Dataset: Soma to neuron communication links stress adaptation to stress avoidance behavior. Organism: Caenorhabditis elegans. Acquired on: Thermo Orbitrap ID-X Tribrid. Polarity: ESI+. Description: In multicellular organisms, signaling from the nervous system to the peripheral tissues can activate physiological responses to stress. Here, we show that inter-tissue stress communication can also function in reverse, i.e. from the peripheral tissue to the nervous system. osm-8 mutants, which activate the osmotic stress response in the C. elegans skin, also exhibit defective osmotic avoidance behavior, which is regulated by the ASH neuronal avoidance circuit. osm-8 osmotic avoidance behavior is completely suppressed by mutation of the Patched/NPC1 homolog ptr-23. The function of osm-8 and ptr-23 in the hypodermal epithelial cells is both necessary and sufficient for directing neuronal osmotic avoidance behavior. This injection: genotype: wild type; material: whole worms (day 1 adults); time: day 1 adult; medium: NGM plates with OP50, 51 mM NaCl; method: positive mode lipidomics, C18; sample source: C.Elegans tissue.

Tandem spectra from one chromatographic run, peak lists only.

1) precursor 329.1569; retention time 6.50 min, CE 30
ProductMz intensity
50.087 10000
92.563 9702
75.123 8906
85.223 8906

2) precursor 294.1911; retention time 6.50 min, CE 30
ProductMz intensity
61.352 10000
151.415 8667
73.572 8076
131.762 8037

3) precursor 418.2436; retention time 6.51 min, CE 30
ProductMz intensity
212.890 10000
88.045 9316
166.796 9268
57.964 8667
54.946 8071

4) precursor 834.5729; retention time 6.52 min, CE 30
ProductMz intensity
184.073 10000
125.000 300
221.409 279
120.197 253
292.797 229

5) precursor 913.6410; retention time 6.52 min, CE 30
ProductMz intensity
184.074 10000
216.123 4265
768.763 3228
209.753 2927
166.160 2903

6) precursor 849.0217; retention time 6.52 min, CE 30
ProductMz intensity
665.454 10000
146.982 6069
666.457 4983
789.446 1598
790.448 877
184.073 656
487.222 597
643.471 427
359.257 322
91.054 301
131.085 294
93.069 254
119.085 253
117.069 240
644.477 217
105.070 213
95.086 203
107.085 175
524.313 171
145.101 171
133.101 170
159.117 155
488.226 145
201.164 123
121.101 120
147.985 105
129.070 102

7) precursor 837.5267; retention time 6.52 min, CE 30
ProductMz intensity
184.073 10000
665.455 1195
524.313 757
146.982 720
185.077 423
789.447 368
666.459 352
125.000 332
654.459 307
525.320 171
181.027 169
703.866 132
475.764 119
306.330 104

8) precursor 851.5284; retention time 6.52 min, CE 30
ProductMz intensity
184.073 10000
668.463 6558
146.982 4094
667.459 4016
792.458 1598
666.454 1443
147.986 1298
791.460 834
125.000 687

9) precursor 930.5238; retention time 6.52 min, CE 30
ProductMz intensity
665.454 10000
789.443 4424
146.982 3599
848.526 2827
184.073 2272
666.460 1263
454.724 1129
218.753 1076
600.602 1004
918.243 992

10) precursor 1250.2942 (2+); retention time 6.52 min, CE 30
ProductMz intensity
184.073 10000
665.455 3064
524.314 2546
848.515 2216
666.457 1461
789.446 1378
849.516 1160
826.544 833
827.543 586
525.318 502
790.448 413
185.076 378
1150.737 284
643.477 262
948.580 254
198.090 253
667.653 209
419.332 193

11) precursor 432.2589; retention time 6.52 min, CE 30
ProductMz intensity
341.181 10000
88.112 6660
112.128 5503
278.102 5371

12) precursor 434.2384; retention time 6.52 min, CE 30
ProductMz intensity
219.933 10000
102.980 9204
268.423 8960
236.896 8779

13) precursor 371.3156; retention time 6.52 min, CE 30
ProductMz intensity
129.055 10000
362.788 8335
93.354 8203
105.897 7998

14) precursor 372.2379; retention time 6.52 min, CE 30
ProductMz intensity
126.264 10000
60.646 9561
59.107 9233
76.751 8770
198.463 8008

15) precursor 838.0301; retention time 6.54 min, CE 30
ProductMz intensity
184.073 10000
665.454 580
524.312 441
146.982 399
124.999 302
666.457 237
185.077 149
654.455 144
789.442 125
222.089 109
525.316 104

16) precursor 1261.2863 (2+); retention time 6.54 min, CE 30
ProductMz intensity
665.453 10000
666.456 5117
848.518 4001
789.448 3235
849.525 2625
790.446 2098
667.459 1060
850.528 844
516.989 522
192.891 427
311.742 427
858.704 414

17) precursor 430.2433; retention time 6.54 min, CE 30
ProductMz intensity
272.327 10000
72.029 9468
408.414 8838
100.900 8589
219.801 8384

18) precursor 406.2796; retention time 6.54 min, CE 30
ProductMz intensity
57.364 10000
231.107 7632
131.290 7505
51.652 7397
356.497 7163
368.238 6660
62.527 6401

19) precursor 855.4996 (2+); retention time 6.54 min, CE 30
ProductMz intensity
184.073 10000
524.315 8179
525.318 2095
185.077 721
181.026 678
203.494 569
338.328 558

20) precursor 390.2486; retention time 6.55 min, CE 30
ProductMz intensity
149.023 10000
83.430 1704
92.370 1654
58.233 1492
66.914 1467
133.262 1443
300.063 1422
64.399 1268

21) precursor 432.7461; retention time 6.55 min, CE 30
ProductMz intensity
341.179 10000
86.096 4497
164.143 4470
90.919 4031
342.182 4006

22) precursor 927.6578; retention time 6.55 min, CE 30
ProductMz intensity
184.074 10000
205.634 2607
151.262 2408
324.904 2211

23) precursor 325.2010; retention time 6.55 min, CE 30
ProductMz intensity
284.421 10000
66.088 9707
253.691 9238
165.880 7900

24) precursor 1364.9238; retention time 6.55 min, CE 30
ProductMz intensity
184.074 10000
678.913 3906
188.986 3633
392.974 3193
260.755 3083

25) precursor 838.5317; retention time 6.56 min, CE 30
ProductMz intensity
184.073 10000
146.982 234
665.458 221
666.458 216
124.999 215
524.312 213
185.076 195
222.088 161
525.319 115

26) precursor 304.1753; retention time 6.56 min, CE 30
ProductMz intensity
75.315 10000
223.071 9800
120.799 9414
140.572 8320

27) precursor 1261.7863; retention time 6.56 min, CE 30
ProductMz intensity
666.459 10000
665.455 8716
146.982 5171
790.447 3467
667.463 2173
849.526 2108
789.451 1864
644.479 1187
155.899 1126

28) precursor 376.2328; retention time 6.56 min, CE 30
ProductMz intensity
310.652 10000
182.844 8057
294.419 7944
75.737 7681
287.378 7642
250.551 7446
71.004 7300
89.278 6992
173.517 6938
215.124 6533

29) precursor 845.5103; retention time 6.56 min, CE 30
ProductMz intensity
524.313 10000
184.073 4868
341.179 3127
525.318 1630
181.025 1237
125.000 1085
662.476 913
124.108 889
736.986 794
743.072 740
657.759 739

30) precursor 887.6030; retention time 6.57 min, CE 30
ProductMz intensity
184.073 10000
185.077 2393
618.706 2089
819.536 1868

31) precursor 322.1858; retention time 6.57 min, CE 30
ProductMz intensity
77.162 10000
52.158 9668
61.961 9165
118.333 9165
191.671 8467
291.526 7568

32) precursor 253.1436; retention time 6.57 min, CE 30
ProductMz intensity
100.450 10000
55.097 9102
132.647 9023
81.974 8618
127.457 8428
103.802 8174

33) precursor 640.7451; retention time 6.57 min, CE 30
ProductMz intensity
202.109 10000
632.041 9429
120.058 9385
367.260 8892
111.005 7397
238.035 6313

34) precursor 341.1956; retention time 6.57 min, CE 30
ProductMz intensity
58.934 10000
64.223 8608
72.725 8560
292.101 7842
115.826 7695

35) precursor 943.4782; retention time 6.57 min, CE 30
ProductMz intensity
184.073 10000
300.014 1268
524.312 1180
301.011 636
525.315 570
125.000 328
181.027 319
556.991 304
919.357 284
103.987 243

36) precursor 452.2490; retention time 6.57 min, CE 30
ProductMz intensity
50.485 10000
348.436 9575
415.544 9150
388.165 8867
101.934 8799

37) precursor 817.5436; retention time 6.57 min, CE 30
ProductMz intensity
184.073 10000
185.077 1923
186.078 1116
806.329 578
108.149 525
726.934 500
158.066 496
376.773 464

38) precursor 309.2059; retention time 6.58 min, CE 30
ProductMz intensity
124.891 10000
160.936 9956
145.954 8867
196.866 8477

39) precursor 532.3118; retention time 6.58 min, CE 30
ProductMz intensity
370.839 10000
94.809 8564
450.283 8467
270.855 8281
61.284 7886
116.515 7847
170.727 7505

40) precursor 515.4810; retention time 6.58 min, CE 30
ProductMz intensity
116.061 10000
211.103 9131
210.164 8960
330.823 8691
307.721 8496
151.910 8257
151.113 8193
373.716 8003
300.305 7993
202.023 7983
69.018 7793
89.937 7700
319.107 7671
322.888 7666
279.954 7637
222.784 7490
372.080 7451
379.899 7451
411.282 7354
127.829 7334
96.036 7266
131.061 7148
108.945 7114
133.945 7085
105.068 7046
97.924 7002
448.257 6919
199.001 6890
208.263 6831
100.070 6816
252.000 6802
125.039 6772
152.877 6733
224.967 6704
481.818 6685
127.986 6538
